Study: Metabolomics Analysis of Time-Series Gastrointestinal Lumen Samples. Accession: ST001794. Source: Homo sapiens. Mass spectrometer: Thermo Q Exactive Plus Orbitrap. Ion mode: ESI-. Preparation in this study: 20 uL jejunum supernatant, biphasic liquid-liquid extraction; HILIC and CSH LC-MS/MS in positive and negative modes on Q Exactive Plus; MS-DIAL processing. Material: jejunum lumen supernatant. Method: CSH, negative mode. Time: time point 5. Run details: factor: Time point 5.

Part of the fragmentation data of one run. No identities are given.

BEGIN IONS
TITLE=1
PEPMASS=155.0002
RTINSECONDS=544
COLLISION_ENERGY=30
72.9915 100
73.0279 10
90.0621 8
94.9791 10
148.9000 8
END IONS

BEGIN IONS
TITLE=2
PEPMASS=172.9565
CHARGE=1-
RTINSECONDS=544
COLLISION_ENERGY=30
154.9458 100
172.9564 21
END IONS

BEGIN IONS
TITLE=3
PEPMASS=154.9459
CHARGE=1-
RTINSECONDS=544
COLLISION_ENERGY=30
72.9916 10
73.0281 1
89.0932 1
154.9458 100
END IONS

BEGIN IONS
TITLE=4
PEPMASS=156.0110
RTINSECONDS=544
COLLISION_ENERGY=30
78.9716 2
79.9796 3
92.0490 43
156.0109 100
END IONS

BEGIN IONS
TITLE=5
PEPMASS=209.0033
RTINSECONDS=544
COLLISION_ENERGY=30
76.9683 4
84.9713 2
84.9895 4
126.9997 100
127.0367 4
141.0160 15
191.0553 5
203.1451 3
END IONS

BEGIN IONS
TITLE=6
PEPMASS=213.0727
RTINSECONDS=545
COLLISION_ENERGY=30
92.0491 16
93.0523 23
136.0422 14
137.0463 11
141.0003 16
142.0037 19
147.0995 47
149.1151 100
156.0112 9
157.0143 15
END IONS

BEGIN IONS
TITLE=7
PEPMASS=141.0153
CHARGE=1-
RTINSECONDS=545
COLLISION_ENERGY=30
72.9144 100
END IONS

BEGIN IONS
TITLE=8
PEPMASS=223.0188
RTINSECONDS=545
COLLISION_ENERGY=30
99.0050 5
141.0154 100
141.0517 2
END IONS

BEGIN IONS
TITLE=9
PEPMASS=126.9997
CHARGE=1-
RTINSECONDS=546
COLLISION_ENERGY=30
74.8109 84
99.0845 100
120.9568 90
END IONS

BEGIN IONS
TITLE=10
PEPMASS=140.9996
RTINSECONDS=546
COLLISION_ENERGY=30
110.2128 97
126.6676 91
130.0237 100
END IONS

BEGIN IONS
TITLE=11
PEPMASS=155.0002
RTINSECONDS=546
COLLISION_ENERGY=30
72.9916 100
73.0272 8
88.5219 8
94.4692 10
120.8186 10
END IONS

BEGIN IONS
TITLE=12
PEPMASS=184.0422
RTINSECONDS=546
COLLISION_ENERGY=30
76.9684 7
87.0073 1
94.9787 4
99.8922 1
166.0315 11
182.0262 2
184.0422 100
END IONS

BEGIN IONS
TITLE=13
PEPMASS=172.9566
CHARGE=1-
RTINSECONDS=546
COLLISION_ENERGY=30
154.9458 100
172.9564 21
END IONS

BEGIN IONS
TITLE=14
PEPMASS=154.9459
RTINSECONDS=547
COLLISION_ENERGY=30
72.9914 13
73.0280 1
83.9338 1
154.9458 100
END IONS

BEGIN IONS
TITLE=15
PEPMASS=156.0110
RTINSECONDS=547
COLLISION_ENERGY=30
78.9718 1
79.9795 4
92.0490 44
156.0110 100
END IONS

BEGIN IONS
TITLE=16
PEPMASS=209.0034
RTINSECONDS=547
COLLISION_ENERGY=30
126.9997 100
141.0155 18
203.1412 4
END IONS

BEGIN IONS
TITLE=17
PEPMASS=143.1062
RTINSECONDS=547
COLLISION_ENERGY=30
79.6308 19
87.9539 22
133.4709 21
143.1065 100
END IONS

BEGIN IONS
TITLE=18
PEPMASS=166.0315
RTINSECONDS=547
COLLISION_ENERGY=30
83.0098 81
148.0205 100
END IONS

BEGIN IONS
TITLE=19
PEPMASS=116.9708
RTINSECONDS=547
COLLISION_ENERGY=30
98.9079 61
99.9243 100
105.2429 54
END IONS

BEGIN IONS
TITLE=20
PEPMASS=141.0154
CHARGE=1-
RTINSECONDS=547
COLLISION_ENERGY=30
128.4591 100
END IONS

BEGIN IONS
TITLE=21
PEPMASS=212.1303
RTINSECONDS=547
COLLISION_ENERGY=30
92.0490 29
136.0422 22
140.9999 32
146.0959 51
148.1116 100
156.0110 23
END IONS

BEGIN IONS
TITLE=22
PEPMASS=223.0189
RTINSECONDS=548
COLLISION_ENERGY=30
99.0047 4
141.0154 100
141.0513 4
END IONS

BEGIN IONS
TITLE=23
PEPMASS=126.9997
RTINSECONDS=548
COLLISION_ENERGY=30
75.8001 97
77.3271 99
111.1808 100
120.7365 99
END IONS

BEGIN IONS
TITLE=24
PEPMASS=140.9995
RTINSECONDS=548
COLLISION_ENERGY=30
71.8419 99
96.1493 94
115.2329 100
END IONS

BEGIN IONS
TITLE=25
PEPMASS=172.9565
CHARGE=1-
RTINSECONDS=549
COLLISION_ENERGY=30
154.9458 100
172.9565 20
END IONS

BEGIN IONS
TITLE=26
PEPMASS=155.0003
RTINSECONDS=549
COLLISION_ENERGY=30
72.9915 100
73.0278 15
94.9790 8
END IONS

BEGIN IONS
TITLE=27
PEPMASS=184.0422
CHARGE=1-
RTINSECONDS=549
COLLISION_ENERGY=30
76.9683 5
94.9788 5
166.0315 8
182.0249 1
184.0421 100
END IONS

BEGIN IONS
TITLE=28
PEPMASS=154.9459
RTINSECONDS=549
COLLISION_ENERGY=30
72.9916 15
73.0279 2
110.0352 1
131.1295 1
154.9459 100
END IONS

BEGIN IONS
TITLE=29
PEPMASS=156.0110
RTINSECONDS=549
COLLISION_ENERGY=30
78.9718 3
79.9795 4
92.0490 48
156.0109 100
END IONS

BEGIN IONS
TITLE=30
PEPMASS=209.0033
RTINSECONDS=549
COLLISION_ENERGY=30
76.9686 3
84.9896 3
94.9793 5
126.9997 100
141.0155 19
166.9829 4
END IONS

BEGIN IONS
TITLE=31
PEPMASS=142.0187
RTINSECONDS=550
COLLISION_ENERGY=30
76.3146 100
81.6188 91
117.0587 99
END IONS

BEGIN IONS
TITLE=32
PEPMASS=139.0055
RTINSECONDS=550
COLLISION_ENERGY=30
85.2967 3
96.9585 100
98.3542 3
139.0056 26
END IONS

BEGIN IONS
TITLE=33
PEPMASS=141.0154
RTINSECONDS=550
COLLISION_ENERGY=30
89.1338 93
112.3495 100
END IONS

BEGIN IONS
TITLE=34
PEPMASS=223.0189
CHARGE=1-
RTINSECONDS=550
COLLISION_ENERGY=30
99.0049 5
141.0154 100
141.0520 3
END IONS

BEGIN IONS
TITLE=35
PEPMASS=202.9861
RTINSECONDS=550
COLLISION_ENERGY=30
121.0279 4
132.9803 11
160.9753 43
174.9911 100
202.9857 29
END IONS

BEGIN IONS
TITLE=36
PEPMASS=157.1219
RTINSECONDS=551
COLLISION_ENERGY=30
75.0071 22
89.0227 3
93.0521 4
96.9748 3
98.9377 27
113.9247 100
114.9329 3
157.1219 99
END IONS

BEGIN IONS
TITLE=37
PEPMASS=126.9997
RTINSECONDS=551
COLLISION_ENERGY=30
84.0306 96
91.9383 90
92.2664 86
99.1410 85
119.6469 100
124.1835 92
END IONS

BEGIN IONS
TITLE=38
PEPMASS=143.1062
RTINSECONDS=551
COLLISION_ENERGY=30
75.2778 22
85.2885 25
87.3805 23
108.3959 24
123.6125 26
143.1063 100
END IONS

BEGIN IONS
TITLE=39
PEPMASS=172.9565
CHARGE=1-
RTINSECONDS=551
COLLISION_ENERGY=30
76.9685 2
154.9458 100
172.9565 21
END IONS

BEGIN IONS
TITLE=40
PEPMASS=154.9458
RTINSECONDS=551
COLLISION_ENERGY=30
72.9915 14
73.0278 2
79.0111 1
94.9790 2
111.0791 1
144.9183 1
154.9459 100
END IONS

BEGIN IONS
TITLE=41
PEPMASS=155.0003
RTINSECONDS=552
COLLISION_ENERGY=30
72.9915 100
73.0280 11
111.8724 8
END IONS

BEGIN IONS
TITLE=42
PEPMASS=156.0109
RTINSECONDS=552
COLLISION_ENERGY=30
78.9720 1
79.9794 2
92.0490 49
156.0109 100
END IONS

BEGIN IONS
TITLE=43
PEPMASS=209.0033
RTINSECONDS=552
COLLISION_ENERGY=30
76.9688 4
84.9894 4
99.8850 3
126.9996 100
141.0152 23
166.9825 4
191.0560 5
END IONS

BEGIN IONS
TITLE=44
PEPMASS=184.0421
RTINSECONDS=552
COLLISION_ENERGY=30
76.9686 7
94.9789 4
100.1093 1
166.0315 10
166.0859 2
182.0262 1
184.0421 100
END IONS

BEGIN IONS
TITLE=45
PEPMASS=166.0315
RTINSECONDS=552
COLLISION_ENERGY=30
79.6932 84
149.5968 100
END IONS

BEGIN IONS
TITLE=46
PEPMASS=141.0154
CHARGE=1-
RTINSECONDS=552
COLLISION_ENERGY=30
75.2975 85
116.5081 85
121.5775 100
127.0822 92
END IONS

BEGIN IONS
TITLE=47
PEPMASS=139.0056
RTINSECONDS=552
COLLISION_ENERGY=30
96.9586 100
125.0779 9
136.8488 8
139.0049 9
END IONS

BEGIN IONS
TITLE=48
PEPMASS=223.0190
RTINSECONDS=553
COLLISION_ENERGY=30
99.0047 2
141.0154 100
141.0513 2
END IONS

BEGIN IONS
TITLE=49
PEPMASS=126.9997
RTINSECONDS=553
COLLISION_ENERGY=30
79.6683 77
82.9647 71
83.2184 73
85.6402 100
104.6964 80
END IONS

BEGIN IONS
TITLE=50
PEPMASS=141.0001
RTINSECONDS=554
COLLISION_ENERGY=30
73.4159 100
75.1993 86
86.4311 87
105.0345 84
END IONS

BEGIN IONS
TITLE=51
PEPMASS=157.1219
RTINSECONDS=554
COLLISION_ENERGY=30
75.0072 25
89.0229 6
93.0527 6
98.9375 24
113.0953 3
113.9246 100
114.9324 2
157.1219 100
END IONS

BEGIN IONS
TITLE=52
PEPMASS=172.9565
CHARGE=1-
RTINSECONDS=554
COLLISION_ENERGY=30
154.9458 100
172.9564 20
END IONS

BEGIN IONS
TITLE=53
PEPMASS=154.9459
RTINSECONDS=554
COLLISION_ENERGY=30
72.9915 16
73.0279 1
154.9459 100
END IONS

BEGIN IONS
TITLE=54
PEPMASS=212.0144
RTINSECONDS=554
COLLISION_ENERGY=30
92.0490 31
134.0268 5
136.0421 25
141.0000 33
146.0959 43
148.1116 100
156.0111 16
END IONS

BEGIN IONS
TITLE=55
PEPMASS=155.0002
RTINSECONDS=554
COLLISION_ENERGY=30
72.9915 100
73.0282 9
79.0434 8
END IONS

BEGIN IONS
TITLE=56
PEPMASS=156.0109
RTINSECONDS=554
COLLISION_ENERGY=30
78.9720 1
79.9794 3
92.0490 44
156.0109 100
END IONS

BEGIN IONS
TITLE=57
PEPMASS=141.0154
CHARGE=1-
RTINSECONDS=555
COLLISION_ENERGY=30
72.8819 84
75.0864 76
77.0972 79
79.1045 70
82.8712 100
133.1221 85
END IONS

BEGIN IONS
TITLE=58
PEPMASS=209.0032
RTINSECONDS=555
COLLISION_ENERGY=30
76.9684 5
78.9448 3
84.9892 4
100.0148 3
126.9997 100
127.0361 5
141.0156 18
141.0517 4
166.9827 5
191.0548 5
END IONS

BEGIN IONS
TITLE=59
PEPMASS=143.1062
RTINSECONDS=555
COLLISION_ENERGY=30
120.1864 22
143.1064 100
END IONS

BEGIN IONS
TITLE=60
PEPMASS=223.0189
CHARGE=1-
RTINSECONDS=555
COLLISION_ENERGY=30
99.0049 4
141.0153 100
141.0512 4
END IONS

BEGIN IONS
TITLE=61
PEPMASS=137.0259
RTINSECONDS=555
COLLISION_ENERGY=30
94.3902 11
94.9788 100
101.4882 12
END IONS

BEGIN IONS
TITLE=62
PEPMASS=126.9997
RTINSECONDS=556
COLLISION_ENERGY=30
126.9039 100
127.1725 16
END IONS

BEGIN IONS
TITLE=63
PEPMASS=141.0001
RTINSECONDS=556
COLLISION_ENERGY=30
79.8134 85
92.5424 100
109.4880 93
END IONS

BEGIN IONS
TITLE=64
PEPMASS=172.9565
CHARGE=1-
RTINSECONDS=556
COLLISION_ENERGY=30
76.9685 2
154.9458 100
172.9565 22
END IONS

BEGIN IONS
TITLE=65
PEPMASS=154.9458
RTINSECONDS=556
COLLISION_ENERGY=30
72.9915 13
88.8438 1
109.8630 1
133.7801 1
154.9459 100
END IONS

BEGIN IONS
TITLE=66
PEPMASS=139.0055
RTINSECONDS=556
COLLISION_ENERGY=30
96.9585 100
108.3476 3
139.0053 23
END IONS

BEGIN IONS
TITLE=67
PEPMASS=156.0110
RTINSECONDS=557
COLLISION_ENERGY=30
78.9719 2
79.9794 1
92.0489 46
156.0110 100
END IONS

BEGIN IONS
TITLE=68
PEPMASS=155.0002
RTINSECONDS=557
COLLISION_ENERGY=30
72.9915 100
136.8735 8
137.1531 7
153.0248 10
END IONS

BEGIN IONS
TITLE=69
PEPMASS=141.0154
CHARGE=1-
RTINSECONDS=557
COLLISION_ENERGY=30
83.9492 95
135.4303 100
END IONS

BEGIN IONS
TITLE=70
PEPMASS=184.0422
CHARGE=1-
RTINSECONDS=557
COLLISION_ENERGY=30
76.9684 7
78.9839 1
94.9790 5
166.0316 9
166.0862 1
184.0422 100
END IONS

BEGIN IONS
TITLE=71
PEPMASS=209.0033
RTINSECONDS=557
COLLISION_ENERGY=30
76.9684 5
84.9891 4
126.9997 100
127.0364 4
128.0774 3
141.0156 27
166.9822 5
191.0554 5
END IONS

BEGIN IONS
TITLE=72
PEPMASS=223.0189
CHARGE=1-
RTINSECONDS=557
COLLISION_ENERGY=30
99.0049 2
141.0154 100
141.0520 3
END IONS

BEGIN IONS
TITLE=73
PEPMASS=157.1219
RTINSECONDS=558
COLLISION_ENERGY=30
75.0071 23
89.0229 13
92.0493 3
93.0523 4
98.9374 25
113.0961 3
113.9247 96
157.1220 100
END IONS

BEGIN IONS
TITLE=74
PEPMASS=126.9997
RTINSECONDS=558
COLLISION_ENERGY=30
82.3718 95
105.1771 100
END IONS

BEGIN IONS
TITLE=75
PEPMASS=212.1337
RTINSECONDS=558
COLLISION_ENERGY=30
92.0489 30
136.0422 22
140.9999 31
146.0959 49
148.1117 100
156.0109 22
END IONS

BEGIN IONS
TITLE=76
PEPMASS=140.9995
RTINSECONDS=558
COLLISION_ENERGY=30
76.1186 97
94.5311 100
137.6747 92
END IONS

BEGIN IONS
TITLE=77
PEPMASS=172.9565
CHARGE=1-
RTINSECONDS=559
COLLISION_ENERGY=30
154.9458 100
172.9565 20
END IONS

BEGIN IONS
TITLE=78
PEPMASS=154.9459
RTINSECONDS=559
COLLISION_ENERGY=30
72.9917 10
73.0278 1
92.0487 1
125.0814 1
154.9459 100
END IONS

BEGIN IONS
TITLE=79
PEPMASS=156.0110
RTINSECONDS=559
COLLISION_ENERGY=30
78.9717 2
79.9795 4
92.0490 46
156.0110 100
END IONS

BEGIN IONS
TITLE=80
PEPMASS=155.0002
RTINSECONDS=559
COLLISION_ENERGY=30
71.8851 9
72.9916 100
109.2170 9
123.6134 9
END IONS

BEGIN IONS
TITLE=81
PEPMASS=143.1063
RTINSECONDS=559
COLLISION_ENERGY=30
143.0240 85
143.1065 100
END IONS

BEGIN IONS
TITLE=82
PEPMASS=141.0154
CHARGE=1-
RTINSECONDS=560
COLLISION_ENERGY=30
78.9882 88
84.0331 100
88.0383 96
95.7177 96
124.3143 89
125.3146 94
END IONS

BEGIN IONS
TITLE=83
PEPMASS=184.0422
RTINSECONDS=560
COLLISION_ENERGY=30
76.9684 6
94.9789 4
166.0315 9
184.0421 100
END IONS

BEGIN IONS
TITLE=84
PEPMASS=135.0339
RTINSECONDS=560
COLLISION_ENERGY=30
128.6309 100
132.5220 99
END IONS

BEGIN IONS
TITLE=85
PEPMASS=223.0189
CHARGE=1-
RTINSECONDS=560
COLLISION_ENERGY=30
99.0046 4
141.0154 100
141.0511 4
END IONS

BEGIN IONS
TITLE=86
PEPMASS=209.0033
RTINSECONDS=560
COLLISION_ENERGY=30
84.9891 3
94.9802 3
126.9997 100
141.0153 23
166.9827 4
191.0552 4
201.8489 3
END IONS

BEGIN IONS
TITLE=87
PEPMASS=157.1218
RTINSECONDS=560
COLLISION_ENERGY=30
75.0073 19
89.0232 10
93.0520 4
98.9375 16
113.0956 3
113.9247 94
157.1219 100
END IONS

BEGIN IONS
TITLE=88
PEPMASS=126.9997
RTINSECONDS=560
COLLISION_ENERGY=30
73.1474 95
90.8256 93
113.2822 100
END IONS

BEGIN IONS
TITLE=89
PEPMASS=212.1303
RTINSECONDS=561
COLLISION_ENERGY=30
92.0490 31
134.0266 5
136.0421 25
141.0000 37
146.0959 48
148.1116 100
156.0108 20
END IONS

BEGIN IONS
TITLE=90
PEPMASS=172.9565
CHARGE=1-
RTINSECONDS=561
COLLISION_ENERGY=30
154.9458 100
172.9564 21
END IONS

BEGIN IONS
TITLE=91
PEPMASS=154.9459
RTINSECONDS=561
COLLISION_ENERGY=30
72.9915 16
73.0277 1
98.0031 1
154.9458 100
END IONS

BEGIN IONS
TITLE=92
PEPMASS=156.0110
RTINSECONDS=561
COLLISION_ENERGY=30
78.9717 4
79.9795 4
92.0489 47
119.8447 1
156.0110 100
END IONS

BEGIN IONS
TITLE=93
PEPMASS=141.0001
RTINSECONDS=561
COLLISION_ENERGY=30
70.4691 89
121.5283 88
137.2113 100
END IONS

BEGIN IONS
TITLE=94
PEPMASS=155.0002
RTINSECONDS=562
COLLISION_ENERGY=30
72.9915 100
73.0279 9
94.9792 14
95.0482 10
END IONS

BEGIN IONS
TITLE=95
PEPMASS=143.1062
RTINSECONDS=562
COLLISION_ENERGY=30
71.9209 22
109.2171 21
143.1059 100
END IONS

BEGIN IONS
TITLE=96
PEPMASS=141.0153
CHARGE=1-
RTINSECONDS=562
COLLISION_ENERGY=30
80.3990 88
119.3176 100
138.1970 93
END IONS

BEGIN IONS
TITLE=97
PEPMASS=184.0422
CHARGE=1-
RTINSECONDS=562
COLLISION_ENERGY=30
76.9685 4
94.1025 1
94.9788 5
166.0317 10
166.0867 1
182.0260 1
184.0421 100
END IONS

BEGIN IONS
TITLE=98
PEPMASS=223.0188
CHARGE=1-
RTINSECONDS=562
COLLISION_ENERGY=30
99.0048 5
141.0154 100
END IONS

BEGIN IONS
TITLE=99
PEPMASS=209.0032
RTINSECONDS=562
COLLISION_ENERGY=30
76.9685 4
126.9998 100
141.0150 19
166.9825 5
END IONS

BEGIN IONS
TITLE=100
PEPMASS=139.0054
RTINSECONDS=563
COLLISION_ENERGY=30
84.7351 3
88.8513 3
93.4162 3
94.2595 3
95.2716 4
96.8559 3
96.9586 100
139.0054 31
END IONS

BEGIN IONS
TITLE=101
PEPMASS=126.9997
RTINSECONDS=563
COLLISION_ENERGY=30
81.4663 98
116.3305 100
END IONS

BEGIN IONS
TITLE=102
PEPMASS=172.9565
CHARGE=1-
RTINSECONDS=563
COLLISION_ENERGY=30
154.9458 100
172.9565 21
END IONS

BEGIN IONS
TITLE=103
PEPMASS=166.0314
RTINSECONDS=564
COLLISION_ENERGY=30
112.8032 88
122.0609 100
END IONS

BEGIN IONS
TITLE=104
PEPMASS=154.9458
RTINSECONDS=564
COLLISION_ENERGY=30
72.9916 14
73.0278 2
83.9489 1
94.9184 1
154.9459 100
END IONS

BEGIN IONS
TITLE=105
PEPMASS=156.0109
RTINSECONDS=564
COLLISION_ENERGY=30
78.9720 3
79.9794 3
92.0490 46
156.0110 100
END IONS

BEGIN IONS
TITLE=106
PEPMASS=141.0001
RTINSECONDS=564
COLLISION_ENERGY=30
88.9244 92
107.9631 87
112.9897 100
113.4282 89
END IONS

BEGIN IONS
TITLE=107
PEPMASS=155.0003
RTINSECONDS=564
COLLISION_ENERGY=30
72.9915 100
73.0279 13
END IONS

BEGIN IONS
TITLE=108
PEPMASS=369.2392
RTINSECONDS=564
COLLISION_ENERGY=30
130.0090 69
203.1449 100
232.9260 74
245.7802 70
END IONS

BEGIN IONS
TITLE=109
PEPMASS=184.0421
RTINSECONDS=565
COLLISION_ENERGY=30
76.9684 6
78.9842 1
94.9788 3
156.0648 1
166.0316 13
182.0275 2
184.0422 100
END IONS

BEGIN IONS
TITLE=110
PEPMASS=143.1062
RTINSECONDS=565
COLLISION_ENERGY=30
106.3214 17
143.1064 100
END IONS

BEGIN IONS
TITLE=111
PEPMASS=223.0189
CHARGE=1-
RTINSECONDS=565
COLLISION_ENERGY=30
99.0049 4
141.0154 100
141.0515 5
END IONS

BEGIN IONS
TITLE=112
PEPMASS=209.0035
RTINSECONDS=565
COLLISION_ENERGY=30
76.9684 3
84.9891 4
126.9997 100
141.0154 17
166.9824 5
177.9844 3
188.0500 3
END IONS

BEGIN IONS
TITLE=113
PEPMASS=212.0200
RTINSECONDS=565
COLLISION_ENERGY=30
92.0490 33
134.0267 5
136.0423 23
140.9999 33
146.0959 43
148.1116 100
156.0111 19
END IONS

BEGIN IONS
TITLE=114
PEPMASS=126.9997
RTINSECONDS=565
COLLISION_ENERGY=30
73.9303 100
74.8798 91
END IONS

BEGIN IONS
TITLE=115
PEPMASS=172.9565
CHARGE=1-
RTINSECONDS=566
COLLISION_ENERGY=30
154.9458 100
172.9565 20
END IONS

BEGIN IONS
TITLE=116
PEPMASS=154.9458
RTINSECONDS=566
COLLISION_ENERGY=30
72.9915 14
144.8138 1
154.9459 100
END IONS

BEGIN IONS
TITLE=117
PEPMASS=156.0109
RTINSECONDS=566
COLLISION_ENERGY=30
78.9716 3
79.9796 2
92.0489 47
156.0109 100
END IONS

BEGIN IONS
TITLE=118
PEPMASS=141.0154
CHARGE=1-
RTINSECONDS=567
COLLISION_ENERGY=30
75.1035 70
78.7088 81
81.6711 76
84.1842 88
93.2140 73
139.4355 100
END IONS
